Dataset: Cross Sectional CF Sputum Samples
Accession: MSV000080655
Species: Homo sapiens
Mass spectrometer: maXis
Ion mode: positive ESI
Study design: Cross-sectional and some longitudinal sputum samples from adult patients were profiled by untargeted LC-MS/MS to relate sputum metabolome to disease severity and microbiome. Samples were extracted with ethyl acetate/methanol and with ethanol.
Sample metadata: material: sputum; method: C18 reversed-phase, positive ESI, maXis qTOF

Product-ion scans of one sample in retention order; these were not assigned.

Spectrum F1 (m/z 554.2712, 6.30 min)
peak_mz  intensity
80.916  8
104.105  10
114.089  11
127.063  8
135.087  10
140.068  100
141.071  18
216.976  14
353.061  11
375.216  9
437.195  11
439.185  9
451.156  8
476.326  8

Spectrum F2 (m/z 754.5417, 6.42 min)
peak_mz  intensity
184.075  28
293.202  9
337.107  25
338.298  28
339.303  11
377.387  9
382.266  13
436.183  15
437.191  100
438.187  17
439.196  11
467.356  11
505.314  11
754.546  20

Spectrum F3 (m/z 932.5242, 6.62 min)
peak_mz  intensity
195.114  4
246.212  4
258.112  6
263.115  4
275.864  4
340.809  4
459.246  25
460.255  15
461.242  5
496.341  7
518.321  100
518.418  4
519.323  53
520.325  11

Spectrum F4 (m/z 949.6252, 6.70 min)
peak_mz  intensity
89.058  5
104.107  15
184.071  14
184.090  5
459.281  6
478.497  5
496.098  5
496.338  100
496.387  6
496.436  6
497.343  13
518.318  17
519.330  5
546.363  5

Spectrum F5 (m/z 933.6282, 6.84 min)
peak_mz  intensity
104.105  16
184.071  23
460.245  19
478.320  22
486.270  31
496.338  100
497.343  23
504.341  19
518.310  18
519.320  19
520.318  16
544.330  58
545.335  21
545.417  18

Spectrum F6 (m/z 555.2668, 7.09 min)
peak_mz  intensity
124.933  14
198.973  77
199.978  15
216.986  17
244.018  14
251.115  17
375.139  18
380.056  16
407.179  14
463.213  98
464.221  23
465.218  14
473.418  14
555.260  100

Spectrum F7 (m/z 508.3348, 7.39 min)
peak_mz  intensity
98.986  23
99.132  23
105.067  21
109.103  19
109.124  28
149.091  19
155.065  23
214.144  25
338.329  19
349.298  22
367.319  39
374.338  20
421.215  26
508.332  100

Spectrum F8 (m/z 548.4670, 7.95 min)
peak_mz  intensity
80.949  10
87.047  10
102.103  10
126.852  11
219.173  82
219.224  10
220.183  12
226.947  10
270.279  100
271.282  26
275.139  10
288.294  13
305.209  26
548.464  86

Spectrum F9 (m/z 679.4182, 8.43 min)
peak_mz  intensity
184.072  13
188.078  9
219.165  7
237.136  7
324.191  7
349.209  28
349.324  7
353.269  11
374.192  9
401.255  7
423.227  7
564.331  7
581.094  8
679.419  100

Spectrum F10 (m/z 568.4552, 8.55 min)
peak_mz  intensity
107.079  17
162.054  17
176.991  29
197.075  19
198.086  29
282.280  24
284.298  20
297.158  17
298.310  100
299.316  65
300.311  35
316.316  24
316.342  18
568.453  79

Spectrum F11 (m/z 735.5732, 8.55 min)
peak_mz  intensity
126.003  8
184.073  100
185.077  30
209.138  8
210.884  9
308.119  8
360.314  10
378.801  9
379.281  49
380.285  31
496.412  9
587.418  15
595.506  9
733.535  8

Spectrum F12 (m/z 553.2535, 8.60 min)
peak_mz  intensity
105.112  11
119.084  10
121.102  11
143.102  9
195.122  11
205.110  17
295.214  9
419.171  9
420.188  12
421.188  15
441.216  10
449.350  11
520.227  12
553.252  100

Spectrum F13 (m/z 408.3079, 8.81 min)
peak_mz  intensity
73.915  14
94.027  28
116.998  14
150.088  34
164.105  31
178.117  37
192.134  29
206.150  39
221.169  20
222.175  14
223.183  14
250.174  100
266.173  35
267.172  23

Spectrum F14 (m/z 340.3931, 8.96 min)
peak_mz  intensity
106.037  13
148.931  11
215.114  9
259.177  10
269.265  14
285.325  8
295.156  12
296.140  11
315.145  14
324.323  10
336.219  9
337.022  9
340.392  100

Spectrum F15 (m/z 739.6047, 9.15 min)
peak_mz  intensity
60.986  10
86.100  9
184.072  100
296.972  9
338.102  9
381.297  54
381.340  10
382.303  19
383.306  9
385.233  28
386.237  11
533.505  9
535.521  9
577.540  11

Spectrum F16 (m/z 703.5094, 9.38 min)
peak_mz  intensity
76.938  16
133.087  23
133.105  14
177.115  25
183.214  24
184.072  100
221.135  15
292.172  14
297.315  14
337.275  22
338.277  25
339.290  35
493.833  14
561.525  18

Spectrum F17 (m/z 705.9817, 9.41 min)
peak_mz  intensity
125.135  15
177.109  15
184.071  100
210.114  30
227.070  14
227.205  14
254.145  16
267.285  17
313.274  14
315.163  14
339.308  16
578.501  14
660.109  15
703.570  17

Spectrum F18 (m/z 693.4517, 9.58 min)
peak_mz  intensity
111.082  8
168.115  8
177.149  10
184.070  15
189.110  11
227.133  18
267.110  8
329.240  15
437.213  10
460.971  8
505.351  27
506.346  11
512.431  11
693.452  100

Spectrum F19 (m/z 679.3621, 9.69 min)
peak_mz  intensity
199.136  13
223.053  22
227.043  13
247.199  13
271.197  17
279.113  32
335.175  28
336.187  12
509.182  100
565.248  28
621.307  41
622.308  41
643.291  56
643.378  17

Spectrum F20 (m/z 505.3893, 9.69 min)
peak_mz  intensity
89.058  90
117.089  44
127.146  48
133.086  100
144.077  47
177.110  97
188.101  99
210.123  72
221.136  60
283.175  90
292.229  48
308.748  45
309.187  78
502.271  44

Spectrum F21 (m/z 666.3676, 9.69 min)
peak_mz  intensity
223.051  22
224.058  13
271.206  13
272.213  13
279.114  14
335.179  19
433.159  23
453.121  19
454.116  18
509.182  47
565.245  25
621.306  100
622.313  39
663.440  13

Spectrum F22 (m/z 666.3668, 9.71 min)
peak_mz  intensity
105.851  13
215.138  13
231.073  15
271.206  15
279.117  17
309.279  13
335.174  20
454.116  16
509.182  38
510.188  24
565.247  23
621.309  100
622.315  42
623.305  17

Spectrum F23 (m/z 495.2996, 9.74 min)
peak_mz  intensity
133.087  11
177.109  9
184.072  16
196.043  8
197.110  10
202.902  9
223.098  11
242.846  13
253.044  9
295.194  9
371.167  9
422.831  8
435.304  8
495.298  100

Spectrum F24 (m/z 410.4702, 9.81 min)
peak_mz  intensity
80.945  8
109.099  19
123.120  11
152.013  8
184.883  7
187.223  9
189.011  9
215.131  7
242.280  10
243.304  7
251.054  8
258.278  7
384.214  8
410.470  100

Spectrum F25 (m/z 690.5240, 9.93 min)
peak_mz  intensity
113.135  21
121.076  18
149.935  17
184.073  18
242.840  17
270.977  17
285.181  18
337.968  21
352.897  16
385.088  18
385.225  18
417.047  19
484.382  17
690.518  100

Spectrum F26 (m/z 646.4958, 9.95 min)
peak_mz  intensity
136.075  32
196.868  34
205.199  35
257.251  34
261.085  32
264.265  41
282.276  31
304.013  29
342.758  35
366.382  35
418.233  33
630.657  31
643.474  40
646.490  100

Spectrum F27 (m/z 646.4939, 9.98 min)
peak_mz  intensity
94.026  36
124.080  31
134.088  60
163.098  42
195.962  38
206.899  39
211.092  32
226.944  39
252.276  54
264.269  82
292.107  31
307.077  44
346.780  32
646.493  100

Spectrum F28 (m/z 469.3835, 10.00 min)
peak_mz  intensity
79.900  8
116.052  12
165.107  9
172.116  44
173.113  8
176.063  8
184.887  13
208.082  8
234.148  11
284.016  9
329.949  7
409.187  8
466.531  9
469.386  100

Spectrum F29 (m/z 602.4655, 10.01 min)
peak_mz  intensity
178.902  43
247.242  43
251.184  49
290.936  61
311.106  41
337.156  43
337.262  42
362.805  40
386.372  51
432.237  94
513.417  47
537.134  48
600.426  70
602.461  100

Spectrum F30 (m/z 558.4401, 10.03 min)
peak_mz  intensity
80.947  18
125.838  16
162.052  30
184.886  19
236.904  16
242.846  19
297.137  16
313.749  16
345.006  15
367.128  16
484.434  16
555.507  16
556.566  20
558.436  100

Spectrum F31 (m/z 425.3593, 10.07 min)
peak_mz  intensity
98.052  8
132.990  9
163.055  8
175.036  8
180.995  6
184.892  6
203.131  9
217.146  6
219.018  7
222.198  9
242.851  8
342.084  6
407.384  7
425.357  100

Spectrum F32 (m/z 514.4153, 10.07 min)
peak_mz  intensity
175.028  21
176.067  22
191.967  18
237.109  20
242.846  23
256.268  30
274.272  19
284.261  20
437.238  21
511.570  46
512.148  21
512.495  24
512.573  31
514.417  100

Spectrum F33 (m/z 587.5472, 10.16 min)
peak_mz  intensity
151.009  18
176.060  14
178.092  10
184.076  10
191.136  11
195.047  11
215.103  10
240.112  11
244.854  13
272.245  10
337.843  11
421.332  12
459.321  13
587.547  100

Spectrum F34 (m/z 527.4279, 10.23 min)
peak_mz  intensity
122.989  11
133.082  11
160.031  12
184.884  16
226.965  13
248.865  13
269.259  15
309.140  11
320.960  11
337.105  17
347.351  11
525.287  15
525.380  13
527.426  100

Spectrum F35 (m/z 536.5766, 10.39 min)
peak_mz  intensity
82.946  18
138.909  14
176.075  20
211.043  14
216.920  15
223.115  14
271.284  12
281.294  23
282.279  100
299.304  24
300.303  20
318.010  13
400.209  12
536.579  85

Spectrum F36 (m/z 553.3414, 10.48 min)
peak_mz  intensity
142.943  16
184.889  14
197.845  14
205.102  16
266.844  14
441.213  19
497.279  100
497.334  17
498.276  29
499.281  14
508.542  22
509.541  17
550.630  49
551.633  24

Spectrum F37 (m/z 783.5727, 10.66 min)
peak_mz  intensity
87.049  8
146.981  15
160.036  8
184.074  100
313.267  8
429.842  8
472.749  8
473.887  8
577.518  8
599.503  11
723.505  10
725.513  8
781.196  9
783.566  14

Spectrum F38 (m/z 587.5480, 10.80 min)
peak_mz  intensity
125.076  7
133.091  7
147.014  9
158.968  10
162.052  8
163.028  7
209.133  8
216.930  7
314.860  8
331.114  7
336.997  8
360.149  8
469.332  7
587.550  100

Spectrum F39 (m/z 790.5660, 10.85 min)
peak_mz  intensity
109.074  8
152.136  8
157.120  8
184.073  100
259.209  7
287.147  8
335.225  7
423.869  8
476.677  8
493.392  8
731.495  8
733.519  12
770.695  8
788.540  12

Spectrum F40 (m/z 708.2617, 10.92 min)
peak_mz  intensity
187.035  9
305.872  8
651.204  21
652.205  10
653.213  8
667.234  100
668.238  44
669.237  42
670.235  18
671.213  8
685.243  17
686.241  10
687.233  14
708.260  15

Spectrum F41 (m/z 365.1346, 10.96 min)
peak_mz  intensity
80.948  100
91.978  46
121.078  51
158.959  70
184.892  56
189.105  84
190.019  55
202.095  57
226.941  50
227.025  46
268.169  39
284.227  36
324.337  44
340.391  52

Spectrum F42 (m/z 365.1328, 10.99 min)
peak_mz  intensity
52.042  50
90.977  100
138.051  44
158.965  56
159.089  52
190.115  50
195.967  55
224.117  54
227.111  46
229.984  64
295.190  47
298.914  60
304.126  41
365.132  96

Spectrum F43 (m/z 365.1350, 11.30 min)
peak_mz  intensity
90.978  100
107.057  61
112.114  64
160.091  48
161.092  47
162.047  53
178.097  57
184.889  55
219.210  48
235.111  46
237.112  69
251.251  68
258.148  53
310.171  56

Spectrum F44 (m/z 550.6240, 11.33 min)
peak_mz  intensity
113.134  17
134.017  20
160.028  19
162.938  19
162.997  17
190.016  17
216.915  19
220.952  17
254.284  31
257.917  17
299.051  17
300.170  17
513.379  18
550.624  100

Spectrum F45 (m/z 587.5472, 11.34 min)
peak_mz  intensity
68.002  10
129.981  10
158.960  20
172.147  9
190.027  11
200.952  20
226.954  12
233.031  12
234.017  9
304.966  10
324.896  15
384.858  10
391.024  11
587.546  100

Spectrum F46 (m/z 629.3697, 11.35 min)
peak_mz  intensity
158.961  6
163.004  7
169.989  7
216.923  6
219.934  6
233.026  7
242.839  6
312.037  6
354.890  7
366.381  7
392.878  6
403.106  6
609.418  6
629.371  100

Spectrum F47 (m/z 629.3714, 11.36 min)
peak_mz  intensity
80.952  9
125.074  8
162.048  8
167.003  7
287.006  7
289.118  7
301.204  8
310.150  8
367.204  8
496.269  7
555.356  7
563.387  9
627.537  10
629.371  100

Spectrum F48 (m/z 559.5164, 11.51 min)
peak_mz  intensity
104.008  8
110.073  9
132.993  14
152.012  8
158.964  13
166.118  9
185.067  9
193.079  10
206.885  9
216.924  9
227.010  9
249.016  9
429.784  9
559.514  100

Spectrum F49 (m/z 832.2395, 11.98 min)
peak_mz  intensity
216.923  28
239.092  41
241.088  24
299.058  31
355.068  100
356.065  31
359.027  18
359.066  19
373.081  15
384.850  20
415.029  28
430.087  23
503.099  31
504.102  17

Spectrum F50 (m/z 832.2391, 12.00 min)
peak_mz  intensity
146.985  14
149.044  23
167.055  20
216.919  17
221.081  17
239.095  38
240.094  19
299.064  36
300.059  17
311.146  15
355.069  100
356.066  40
359.024  30
417.075  16

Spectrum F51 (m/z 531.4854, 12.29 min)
peak_mz  intensity
80.951  11
90.975  18
104.010  13
135.003  14
140.044  15
147.019  13
160.034  11
162.044  12
162.997  20
184.951  11
191.020  20
241.108  11
363.177  12
531.485  100

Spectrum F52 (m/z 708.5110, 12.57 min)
peak_mz  intensity
216.919  28
230.984  22
233.031  14
274.878  15
432.996  13
495.258  63
496.270  37
507.748  14
551.327  68
552.334  22
607.387  100
608.386  43
663.455  74
664.451  40

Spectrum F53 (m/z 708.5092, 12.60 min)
peak_mz  intensity
439.195  12
495.267  44
496.266  32
551.327  90
552.331  51
552.433  10
553.335  9
607.390  100
608.393  58
609.398  27
663.450  68
664.453  41
664.546  8
665.460  9

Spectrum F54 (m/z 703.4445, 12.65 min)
peak_mz  intensity
162.997  15
174.051  16
216.924  32
226.947  15
339.285  22
416.782  15
495.268  22
551.326  27
607.390  36
663.455  30
685.432  100
686.430  62
687.441  24
701.406  27

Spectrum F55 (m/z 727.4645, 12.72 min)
peak_mz  intensity
299.090  3
305.939  3
352.852  3
497.273  3
607.383  6
685.435  100
685.556  3
686.437  39
686.518  4
687.441  18
687.518  3
688.438  3
703.460  3
727.461  3

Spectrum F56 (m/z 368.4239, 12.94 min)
peak_mz  intensity
137.127  14
162.054  10
167.008  12
167.042  9
176.064  10
179.072  10
183.128  13
197.129  12
213.118  11
304.210  12
324.336  9
325.132  9
325.345  11
368.423  100

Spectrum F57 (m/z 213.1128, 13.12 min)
peak_mz  intensity
80.872  12
104.047  12
108.071  14
109.062  14
119.063  15
131.057  43
132.072  18
145.072  29
146.082  12
147.088  15
173.095  12
174.105  28
209.110  13
213.112  100

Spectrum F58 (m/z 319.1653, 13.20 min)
peak_mz  intensity
107.061  7
143.981  6
194.135  6
211.101  7
212.105  8
213.112  35
236.103  7
237.111  20
261.115  6
274.113  6
278.133  14
279.144  6
301.201  6
319.166  100

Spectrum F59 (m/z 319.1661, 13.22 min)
peak_mz  intensity
107.058  22
171.100  12
211.078  14
213.115  64
217.122  13
218.125  15
236.103  26
237.110  19
238.114  25
249.153  12
262.110  14
278.143  36
300.194  13
319.165  100

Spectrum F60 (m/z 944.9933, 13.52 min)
peak_mz  intensity
168.032  29
219.124  27
229.117  31
318.191  29
360.167  26
377.908  30
543.766  25
670.867  26
775.632  34
782.612  32
818.535  26
824.044  30
884.481  29
944.993  100
